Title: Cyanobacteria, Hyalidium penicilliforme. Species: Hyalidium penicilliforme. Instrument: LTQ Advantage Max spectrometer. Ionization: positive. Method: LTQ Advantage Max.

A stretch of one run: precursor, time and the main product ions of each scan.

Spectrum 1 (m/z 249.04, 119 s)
mz,intensity
143.09,2
146.76,2
158.88,3
160.85,2
172.70,6
176.09,1
176.81,4
184.64,2
188.36,2
188.99,22
190.62,9
193.05,2
200.67,2
202.93,3
206.58,3
212.82,1
217.82,1
218.83,8
220.26,1
220.96,2
225.68,100
226.65,3
230.92,9
234.11,1
234.72,10
235.73,3
238.71,1
239.74,3
240.62,5
241.81,1
242.48,5
243.36,28
244.64,1
248.66,5

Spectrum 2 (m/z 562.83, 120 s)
mz,intensity
202.77,7
212.93,4
249.07,4
314.19,7
332.05,8
336.87,5
347.14,7
350.12,29
365.16,39
397.09,11
407.02,21
415.17,28
416.16,8
432.27,4
473.11,6
481.80,4
488.68,6
495.68,6
500.31,7
502.43,4
503.27,5
507.94,9
516.90,4
519.47,5
525.32,10
526.26,44
526.96,24
529.98,5
532.77,4
539.94,6
541.60,8
542.79,4
544.13,100
545.15,41
553.01,4
553.67,6

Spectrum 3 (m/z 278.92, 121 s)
mz,intensity
136.95,4
165.93,14
169.01,2
183.02,2
186.93,15
197.10,11
204.73,9
215.03,41
218.84,9
220.73,2
233.03,41
234.99,6
239.20,3
243.00,3
244.23,2
246.72,3
248.00,4
248.72,4
250.62,5
252.00,5
255.64,15
256.78,8
257.65,3
260.88,100
262.05,14
262.90,3
264.33,8
266.23,7
267.06,4
267.69,4
269.75,12
270.70,8
272.59,4
273.40,8
276.00,3
278.79,8

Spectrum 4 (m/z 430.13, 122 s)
mz,intensity
147.06,2
170.78,9
204.06,3
217.22,2
218.12,3
224.96,7
245.94,1
259.97,16
269.23,3
269.98,27
312.87,10
340.94,100
348.07,1
355.05,2
369.06,1
372.98,1
384.23,2
385.98,2
398.05,2
398.94,2
401.66,1
406.54,3
407.46,1
408.19,3
411.41,7
412.02,24
420.96,6
421.98,2
423.92,2
427.01,1

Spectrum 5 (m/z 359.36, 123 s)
mz,intensity
128.97,6
146.92,6
161.01,2
184.96,19
188.99,6
198.97,11
212.90,100
226.90,18
228.13,3
231.23,2
241.86,3
246.08,3
249.21,2
256.12,3
269.77,16
278.65,2
295.99,3
298.11,1
299.96,2
301.19,2
312.90,2
317.46,1
327.10,2
330.54,5
335.56,2
336.87,6
338.02,5
341.06,20
342.22,2
343.45,2
344.16,3
346.17,3
348.26,2
350.77,5
353.35,3
354.54,3

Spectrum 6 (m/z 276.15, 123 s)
mz,intensity
157.98,28
159.00,19
190.40,13
194.72,11
216.03,14
216.94,25
218.21,11
218.85,22
220.11,8
224.90,9
229.80,16
234.41,19
237.34,9
243.65,9
244.31,10
245.49,15
246.57,10
247.35,12
247.98,36
251.80,13
252.76,100
253.59,24
254.72,25
256.89,16
257.86,88
258.74,8
260.78,20
261.79,58
264.16,32
265.44,12
266.52,21
267.22,47
268.17,11
270.35,55
273.06,16
276.28,10

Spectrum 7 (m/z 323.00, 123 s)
mz,intensity
136.96,5
160.92,3
184.83,2
186.85,6
199.00,1
202.81,2
217.00,2
227.04,2
230.87,4
244.68,2
251.94,2
262.26,5
274.97,2
276.98,18
285.53,2
286.65,2
291.30,1
292.89,2
293.98,15
294.62,63
295.55,4
299.63,100
300.71,6
303.23,2
304.71,11
305.50,3
307.98,4
309.97,2
311.15,3
313.56,14
314.70,4
315.72,2
316.39,5
317.36,15
319.45,3
320.53,2

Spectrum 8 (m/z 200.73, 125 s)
mz,intensity
59.77,3
69.78,5
70.76,3
83.88,4
85.84,19
86.71,4
104.82,5
113.92,53
117.01,3
119.89,33
129.87,8
138.02,4
139.92,45
141.05,13
142.03,5
145.01,4
156.24,6
157.03,100
159.00,9
168.95,6
172.23,6
172.92,15
174.90,11
176.84,4
177.70,11
182.71,45
183.49,7
184.16,12
185.09,4
186.02,5
186.77,16
188.82,6
190.59,34
191.78,5
195.55,34
200.75,52

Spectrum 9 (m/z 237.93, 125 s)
mz,intensity
126.78,3
127.95,1
158.97,2
163.81,2
166.13,4
166.97,21
178.00,15
178.94,13
188.99,2
190.60,2
192.09,18
193.20,3
193.89,2
195.85,16
205.39,2
206.11,4
209.80,5
210.58,4
212.17,2
214.12,3
214.83,34
216.08,2
217.52,2
218.29,2
219.24,8
219.93,12
221.23,3
223.66,100
225.41,1
228.77,8
229.47,4
230.83,6
232.34,36
234.58,7
235.73,2
237.89,2

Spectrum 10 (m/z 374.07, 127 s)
mz,intensity
147.11,4
148.04,3
198.87,5
213.87,3
226.89,100
228.05,5
244.87,3
257.11,3
284.97,3
292.43,5
308.49,2
310.14,5
313.58,4
316.39,4
328.32,3
330.20,3
332.12,3
338.00,3
339.57,3
341.53,7
342.43,8
344.30,5
346.08,2
349.23,3
350.61,6
351.98,7
352.71,5
356.04,11
359.34,9
360.73,2
362.07,4
363.61,3
364.72,13
365.90,7
368.27,17
371.49,4

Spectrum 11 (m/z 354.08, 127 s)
mz,intensity
174.75,10
236.37,8
249.24,17
264.00,32
273.03,41
289.19,15
289.93,13
293.70,22
295.48,9
299.29,27
307.66,20
309.11,10
312.68,9
316.18,11
316.99,9
317.98,18
321.91,16
323.08,9
325.67,48
326.74,11
329.70,10
330.59,96
331.61,22
332.24,64
333.62,14
334.93,38
335.92,100
339.41,34
340.44,9
341.87,11
342.96,31
343.68,16
344.79,66
345.52,35
346.15,12
348.27,53

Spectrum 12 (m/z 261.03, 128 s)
mz,intensity
85.79,24
101.87,7
131.90,100
143.97,6
147.87,15
150.44,3
174.25,4
174.97,2
186.93,13
198.13,4
201.08,3
202.96,5
214.98,10
216.02,3
216.78,4
218.72,6
224.96,4
227.33,2
228.55,3
229.34,4
231.94,2
232.97,29
237.64,11
238.81,12
239.79,2
242.93,34
244.03,28
246.84,13
251.73,8
252.73,17
253.86,6
254.46,4
255.30,7
257.18,3
257.81,5
258.49,3

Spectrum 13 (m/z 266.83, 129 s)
mz,intensity
119.74,7
135.98,3
165.95,19
180.91,3
208.07,5
208.68,30
210.18,4
212.14,3
220.32,7
221.28,7
224.59,5
225.62,6
230.54,6
233.68,10
234.61,4
236.96,4
239.01,4
241.45,8
242.93,21
243.78,100
245.11,6
246.88,5
248.30,12
249.00,30
252.45,13
254.86,12
256.55,5
257.53,11
258.66,11
260.83,4
261.48,7
262.23,3
263.77,8
266.53,12

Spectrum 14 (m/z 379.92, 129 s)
mz,intensity
156.02,22
246.86,35
249.00,42
263.29,14
289.68,28
294.47,11
295.62,26
303.38,23
307.58,35
311.94,10
314.74,11
320.39,16
324.94,14
332.22,16
336.30,18
342.78,12
344.22,26
345.04,17
347.97,32
348.69,11
349.85,12
351.71,12
352.82,31
353.94,100
356.55,15
360.95,19
361.93,45
362.83,9
365.34,11
368.13,23
369.76,12
370.85,86
373.95,44
376.02,14
377.06,14
379.57,12

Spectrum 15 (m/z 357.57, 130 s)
mz,intensity
210.78,33
240.01,27
241.97,27
253.95,100
255.30,26
259.84,20
279.64,22
285.95,39
295.51,22
297.12,18
298.46,25
299.54,30
307.72,26
310.87,82
311.82,19
313.37,59
317.01,18
321.11,20
323.17,25
324.95,21
327.50,30
328.71,92
330.01,64
334.54,31
335.31,48
338.52,20
339.23,69
340.05,48
341.26,25
346.53,24
348.30,81
349.29,33
350.30,33
351.45,33
352.44,41
357.83,20

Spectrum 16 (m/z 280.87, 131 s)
mz,intensity
85.90,4
120.00,7
144.03,3
165.94,4
174.80,5
184.71,3
197.17,2
218.59,6
220.53,12
226.96,5
235.06,10
236.70,3
239.43,4
243.30,8
245.10,3
245.84,7
250.42,5
252.94,7
253.75,6
257.62,40
258.74,100
262.00,3
262.91,54
264.28,6
265.71,15
266.92,4
267.66,6
268.45,5
270.53,4
271.82,13
272.82,9
274.63,13
275.51,15
276.53,3
277.43,11
280.90,8

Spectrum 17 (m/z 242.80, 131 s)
mz,intensity
129.15,8
142.97,13
144.11,8
164.63,31
166.58,10
173.11,12
174.69,8
176.46,13
182.47,11
184.29,7
187.29,7
196.87,74
204.81,16
205.52,9
206.84,14
210.97,16
212.85,29
214.01,17
214.90,30
216.51,13
219.87,18
221.26,14
222.75,30
224.76,100
225.48,7
228.45,37
229.23,6
230.87,6
231.76,7
232.53,24
233.37,18
234.03,8
236.74,17
237.58,28
240.39,20
242.72,41

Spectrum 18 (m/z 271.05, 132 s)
mz,intensity
128.03,1
160.83,2
190.78,2
192.99,2
208.79,1
209.96,3
210.77,9
211.73,2
214.76,3
221.04,1
224.96,1
228.27,2
230.34,2
231.33,2
232.49,5
233.97,3
237.01,1
238.89,2
239.74,4
242.79,8
247.59,100
248.45,5
249.33,2
250.62,3
253.07,4
253.72,1
255.42,5
256.12,4
256.83,4
260.47,3
261.69,9
263.52,6
264.57,6
265.51,4
266.65,1

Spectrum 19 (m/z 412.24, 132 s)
mz,intensity
244.94,6
246.06,28
250.07,6
250.80,6
257.57,7
278.25,5
294.82,7
305.02,17
305.63,20
333.46,8
334.25,5
335.70,23
344.47,8
347.54,10
364.73,7
365.91,100
367.97,5
372.08,8
374.70,11
376.11,11
379.76,8
380.65,11
382.07,13
383.11,21
388.63,24
389.81,20
390.60,14
392.38,12
393.69,26
394.63,12
396.67,17
399.57,7
402.56,16
403.46,25
405.50,5
406.22,12

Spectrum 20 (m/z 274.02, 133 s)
mz,intensity
114.87,8
131.86,10
142.89,48
175.09,3
184.90,6
192.68,4
196.32,3
199.04,3
200.95,3
213.75,18
226.82,4
228.04,26
229.92,3
231.05,4
231.72,7
232.53,5
233.34,5
239.02,3
241.96,16
243.03,4
246.02,7
250.18,18
250.81,42
255.64,5
256.28,11
257.35,8
258.67,14
259.62,100
263.54,5
264.81,13
265.58,3
266.72,3
267.87,5
268.63,20
270.71,4
273.68,10

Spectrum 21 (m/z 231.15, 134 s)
mz,intensity
71.76,100
85.84,50
117.95,3
131.86,28
174.85,1
184.86,25
202.26,1
202.91,6
207.75,2
212.90,29
219.01,1
220.11,1
225.54,1
230.80,1

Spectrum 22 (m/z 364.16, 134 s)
mz,intensity
166.04,27
185.13,16
202.95,21
204.17,16
229.23,22
245.19,24
247.00,49
249.63,25
264.82,23
282.12,21
296.12,16
303.94,37
305.06,100
310.39,36
315.17,17
322.01,20
328.33,35
329.06,39
332.32,18
333.16,18
335.94,33
338.77,28
340.55,86
342.01,71
345.20,69
346.06,44
349.19,23
350.16,21
352.99,17
354.90,86
355.78,40
357.51,51
358.27,71
359.93,18
361.72,17
363.89,27

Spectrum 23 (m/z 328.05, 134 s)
mz,intensity
115.87,82
193.09,7
196.99,16
199.96,9
210.78,39
212.39,21
213.05,98
215.11,43
229.11,25
241.73,9
243.07,17
247.05,17
259.59,21
260.41,11
267.47,15
269.43,7
270.16,8
282.02,7
284.26,33
288.57,7
292.05,13
296.28,9
297.56,17
304.62,71
305.98,100
309.21,33
310.19,28
312.66,11
313.99,18
316.25,18
317.97,13
318.61,84
319.34,38
320.35,11
322.20,41
327.70,12

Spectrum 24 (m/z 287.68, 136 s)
mz,intensity
115.83,18
130.03,17
143.91,37
155.97,11
157.04,15
175.15,20
209.27,12
211.70,13
215.01,14
226.35,12
227.30,20
228.09,11
241.10,18
242.18,12
255.04,17
256.32,43
258.62,51
259.63,30
263.96,45
264.67,100
265.59,19
266.83,12
267.52,12
268.78,49
269.80,88
270.74,11
272.36,30
273.53,19
274.66,14
275.74,14
276.79,21
277.94,20
278.56,54
279.56,11
282.09,29
282.81,12

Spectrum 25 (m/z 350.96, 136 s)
mz,intensity
203.21,4
204.07,2
245.05,9
246.00,9
260.50,4
264.35,3
267.97,6
269.61,8
272.99,9
280.16,2
284.10,3
286.79,3
287.71,2
290.17,16
304.49,3
307.34,4
313.71,3
314.84,5
319.12,2
319.90,3
322.25,7
323.07,3
324.92,2
327.63,100
328.37,3
332.17,16
333.04,16
333.82,3
335.87,3
337.09,5
339.33,8
340.71,6
341.81,13
342.61,6
344.44,5
345.21,37

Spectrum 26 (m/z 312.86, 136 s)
mz,intensity
169.99,6
187.17,10
204.71,33
212.66,12
218.70,6
238.65,5
249.03,18
252.32,8
253.37,5
254.52,13
260.22,7
266.74,23
268.39,5
269.24,6
270.24,14
275.41,7
277.18,65
281.74,15
283.99,5
284.65,12
289.53,100
290.53,21
291.20,8
292.37,8
294.05,28
294.76,97
295.61,9
298.00,16
300.42,8
301.17,17
302.15,10
303.45,44
304.33,48
306.84,51
307.59,40
312.59,22

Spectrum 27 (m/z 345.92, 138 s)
mz,intensity
175.02,13
199.02,11
213.02,25
214.03,16
215.03,28
226.85,100
228.08,17
229.00,53
246.11,10
257.09,25
264.97,15
280.78,12
281.62,9
297.59,9
301.10,15
307.94,8
308.54,11
315.67,23
318.07,9
322.02,23
322.82,31
324.73,14
325.62,26
327.21,49
328.22,75
330.31,24
331.33,19
332.15,10
333.54,22
335.39,31
336.69,78
337.86,14
338.61,15
340.04,10
340.82,35
345.85,11

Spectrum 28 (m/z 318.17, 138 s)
mz,intensity
131.84,6
172.99,6
185.01,4
186.99,19
200.86,58
213.00,9
215.07,4
232.73,7
234.54,21
248.04,4
257.56,25
258.53,11
260.40,4
266.80,4
271.92,8
273.60,4
274.60,5
281.87,5
285.98,5
286.92,5
289.61,17
294.62,100
296.16,7
300.13,40
300.98,10
301.85,4
302.57,7
303.43,10
304.68,5
305.88,8
307.51,5
308.49,13
309.29,20
311.17,5
312.21,9
315.13,5

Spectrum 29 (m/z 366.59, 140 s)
mz,intensity
202.69,9
245.07,18
246.19,70
246.98,100
248.85,16
249.79,43
258.58,12
260.74,24
266.48,11
271.03,11
300.34,10
301.38,13
306.19,10
307.26,10
314.41,11
323.34,12
325.84,27
334.16,23
335.92,34
340.61,10
342.75,13
343.64,31
344.85,20
346.33,15
346.97,21
348.00,61
348.99,58
350.47,20
351.31,10
352.41,16
353.99,11
356.98,40
357.79,44
359.97,16
360.71,30
366.20,34

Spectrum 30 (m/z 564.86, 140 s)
mz,intensity
304.76,18
349.02,9
364.94,50
366.05,19
367.10,16
402.66,15
406.77,42
408.23,17
408.90,14
464.75,9
468.69,9
469.96,10
476.23,15
484.33,19
492.82,10
501.34,10
509.20,13
515.57,17
518.96,14
520.59,13
526.50,59
527.63,47
528.66,47
532.64,16
535.52,13
540.73,10
541.91,15
546.23,100
547.15,34
549.46,9
550.12,14
551.68,17
552.33,15
555.94,16
561.59,9
563.14,20

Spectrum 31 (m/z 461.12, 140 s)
mz,intensity
197.19,7
219.04,9
234.92,14
247.15,21
254.31,10
261.09,14
284.93,14
313.77,20
327.42,11
341.90,10
343.94,15
355.93,17
364.57,14
372.25,15
385.81,10
400.33,7
402.63,7
403.38,7
414.79,13
417.79,8
424.58,8
426.45,10
429.13,12
432.28,41
437.31,13
438.35,8
439.64,13
440.47,12
442.95,100
443.97,17
445.62,10
448.88,7
451.61,53
453.22,9
454.68,11
459.08,11

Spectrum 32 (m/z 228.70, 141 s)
mz,intensity
69.79,11
85.89,6
115.94,100
139.56,4
141.97,3
150.94,10
152.81,5
162.86,4
165.11,3
168.13,3
172.21,3
181.61,4
182.83,7
185.95,9
187.10,6
190.90,6
192.88,16
196.68,3
200.89,10
205.08,3
205.71,14
208.82,4
210.04,12
210.95,46
212.09,4
212.88,10
214.45,14
216.80,21
218.54,19
219.38,8
220.26,5
221.58,3
222.93,4
225.08,6
227.04,3
228.89,9

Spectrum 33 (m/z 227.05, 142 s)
mz,intensity
163.97,3
164.67,1
166.05,10
166.89,5
179.28,1
181.03,7
182.03,3
183.09,3
184.31,3
186.15,2
190.62,3
191.96,20
194.99,1
199.07,4
203.84,7
206.58,2
208.92,23
210.02,100
211.05,3
212.36,11
214.71,2
216.52,3
217.50,2
218.23,2
220.71,3
221.73,11
223.17,2
226.78,14

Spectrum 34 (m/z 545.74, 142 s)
mz,intensity
232.08,1
256.14,1
270.14,1
281.98,2
327.01,9
341.08,2
344.44,1
374.97,8
375.76,2
380.94,4
382.87,2
384.08,1
398.04,13
399.07,3
407.84,2
412.12,3
412.99,3
426.02,100
427.07,10
430.05,3
441.10,2
456.00,2
463.62,1
499.24,2
509.01,2
510.14,2
511.14,1
517.43,1
522.67,1
527.05,13
528.03,8
536.88,2
544.22,2

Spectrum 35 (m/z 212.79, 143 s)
mz,intensity
69.82,8
84.72,9
93.00,6
104.90,9
141.57,10
148.93,5
156.88,22
164.35,8
166.80,41
171.18,13
173.20,7
175.16,7
176.82,7
183.01,10
184.27,19
184.95,20
185.60,14
188.17,5
188.81,13
190.09,21
191.54,15
192.70,14
194.88,74
196.22,5
198.42,44
199.48,26
200.78,31
201.86,6
202.61,47
203.46,6
206.58,16
207.69,23
208.80,12
209.60,35
212.70,100

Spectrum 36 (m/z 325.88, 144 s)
mz,intensity
210.30,3
210.93,10
213.05,8
229.07,4
241.24,3
264.93,9
265.86,8
272.02,7
276.48,4
277.28,3
280.03,4
281.24,3
289.75,3
290.46,5
292.19,3
294.03,7
294.88,5
295.77,3
297.41,18
301.23,3
302.54,100
303.59,10
305.04,3
307.05,7
307.93,12
310.63,3
313.18,4
313.79,8
315.43,6
316.39,11
317.32,11
317.98,3
319.45,4
320.34,15
322.14,4
325.68,25

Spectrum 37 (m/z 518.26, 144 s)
mz,intensity
195.20,4
199.07,4
202.91,17
299.91,17
302.10,8
320.06,42
342.17,4
365.28,3
382.02,3
383.12,30
384.13,3
385.10,6
386.76,3
400.45,5
401.17,29
403.04,3
404.24,4
413.06,10
427.36,4
432.49,5
436.47,15
463.86,9
472.17,7
473.41,3
482.12,44
488.37,8
489.38,5
494.07,3
497.36,4
498.15,3
499.33,17
500.02,100
503.43,3
506.76,4
508.90,8
514.74,4

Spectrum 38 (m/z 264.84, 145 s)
mz,intensity
84.80,2
115.38,2
116.08,11
116.92,8
117.90,6
119.90,100
120.99,4
136.91,2
144.71,5
162.23,3
165.91,88
170.95,3
174.03,3
176.76,3
183.31,45
183.91,24
192.27,9
201.24,2
212.90,5
218.93,19
219.81,2
225.52,18
232.81,4
233.60,2
241.51,86
242.35,3
243.23,4
246.21,13
246.89,21
248.02,4
249.11,5
250.68,3
254.23,3
255.63,61
256.71,7
259.19,6

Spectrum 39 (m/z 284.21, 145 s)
mz,intensity
151.99,2
185.71,2
212.49,2
218.85,3
223.54,2
226.73,1
228.03,2
234.16,2
239.30,2
240.04,1
241.86,2
246.25,2
248.02,5
251.80,1
253.02,6
253.77,4
258.95,3
260.69,100
261.98,17
262.89,2
263.94,2
265.81,8
267.55,4
268.98,3
269.68,3
270.34,6
271.92,2
273.40,3
274.95,24
275.70,12
277.05,2
278.24,21
279.35,2
280.80,2
281.91,2
284.07,4

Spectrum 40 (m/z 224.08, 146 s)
mz,intensity
157.84,1
164.07,2
168.01,1
178.02,2
181.90,1
187.23,2
191.44,2
192.12,1
200.72,13
203.80,1
205.80,9
206.85,1
213.79,2
214.86,3
217.40,2
218.60,100
224.34,1
